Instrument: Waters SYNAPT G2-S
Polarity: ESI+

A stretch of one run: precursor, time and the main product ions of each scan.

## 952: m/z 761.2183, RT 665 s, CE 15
(147.0668 36)
(209.0276 16)
(221.0872 30)
(223.0830 16)
(281.0461 25)
(281.0522 59)
(282.0506 29)
(283.0484 100)
(327.9649 14)
(328.9650 19)
(341.0138 15)
(341.0212 13)
(342.0197 15)
(343.0149 53)
(344.0169 15)
(417.0283 17)
(506.0998 16)
(761.2181 16)

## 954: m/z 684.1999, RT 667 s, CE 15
(147.0658 26)
(207.0321 31)
(221.0847 51)
(222.0860 11)
(266.9983 37)
(281.0505 27)
(281.0563 10)
(324.9860 8)
(341.0173 100)
(342.0193 33)
(343.0143 15)
(355.0703 37)
(356.0642 8)
(356.0747 8)
(359.0243 9)
(429.0892 49)
(430.0860 23)
(684.2042 21)

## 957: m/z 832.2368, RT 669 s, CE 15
(147.0648 14)
(207.0325 16)
(221.0849 41)
(222.0842 8)
(266.9976 27)
(267.9985 7)
(281.0512 61)
(282.0498 17)
(283.0464 9)
(326.9668 7)
(341.0180 33)
(355.0688 100)
(356.0702 29)
(357.0680 20)
(400.9855 7)
(415.0356 11)
(429.0834 8)
(832.2358 17)

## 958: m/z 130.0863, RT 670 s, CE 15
(126.9174 100)

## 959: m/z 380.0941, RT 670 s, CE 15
(120.0833 87)
(134.0987 89)
(144.0585 60)
(173.0982 88)
(182.9829 52)
(191.1196 50)
(203.1018 48)
(214.0841 62)
(222.1677 52)
(236.9545 52)
(245.0992 56)
(270.1080 67)
(290.1328 58)
(310.1058 67)
(341.0203 78)
(348.9438 67)
(349.0977 65)
(380.0991 100)

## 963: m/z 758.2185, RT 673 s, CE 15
(147.0653 20)
(207.0323 18)
(221.0847 32)
(266.9982 12)
(281.0506 100)
(282.0513 27)
(326.9649 14)
(341.0161 49)
(342.0159 12)
(343.0157 8)
(355.0693 19)
(356.0713 8)
(415.0337 13)
(416.0345 10)
(429.0860 16)
(430.0898 8)
(503.1070 11)
(758.2147 14)

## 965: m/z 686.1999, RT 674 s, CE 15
(149.0449 20)
(207.0320 52)
(208.0307 27)
(221.0851 46)
(222.0865 35)
(225.0465 22)
(266.9950 20)
(267.0024 25)
(341.0174 88)
(342.0187 80)
(343.0146 100)
(344.0125 23)
(355.0692 64)
(357.0689 32)
(429.0895 62)
(430.0880 31)
(431.0839 49)
(686.1992 26)

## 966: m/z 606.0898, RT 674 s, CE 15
(129.0667 13)
(221.0809 13)
(221.0875 11)
(241.1285 10)
(281.0529 21)
(355.0670 26)
(383.1324 10)
(400.9796 10)
(459.0376 17)
(477.0543 20)
(495.2622 22)
(495.2723 12)
(537.9465 15)
(546.0827 12)
(563.3302 11)
(588.0825 32)
(589.0844 19)
(606.0911 100)

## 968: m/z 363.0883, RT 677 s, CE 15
(128.0408 7)
(145.0621 4)
(146.0638 100)

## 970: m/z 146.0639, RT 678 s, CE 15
(102.0917 66)
(105.9541 25)
(106.0652 61)
(112.1108 55)
(117.0577 64)
(127.0345 25)
(128.0412 100)
(129.1596 27)

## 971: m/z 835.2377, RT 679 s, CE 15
(147.0659 33)
(207.0307 39)
(221.0830 85)
(223.0840 30)
(266.9987 35)
(268.0036 24)
(281.0490 78)
(281.0558 41)
(282.0504 58)
(283.0471 61)
(284.0508 22)
(343.0139 26)
(355.0683 100)
(356.0628 25)
(356.0723 63)
(357.0687 99)
(358.0634 31)
(835.2333 51)

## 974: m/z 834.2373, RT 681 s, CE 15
(147.0658 19)
(207.0330 22)
(221.0842 52)
(222.0838 26)
(266.9988 41)
(268.0006 16)
(268.9957 13)
(281.0513 74)
(282.0512 50)
(283.0505 19)
(326.9657 11)
(341.0183 22)
(342.0163 15)
(343.0172 12)
(355.0686 100)
(356.0695 71)
(357.0685 54)
(834.2413 25)
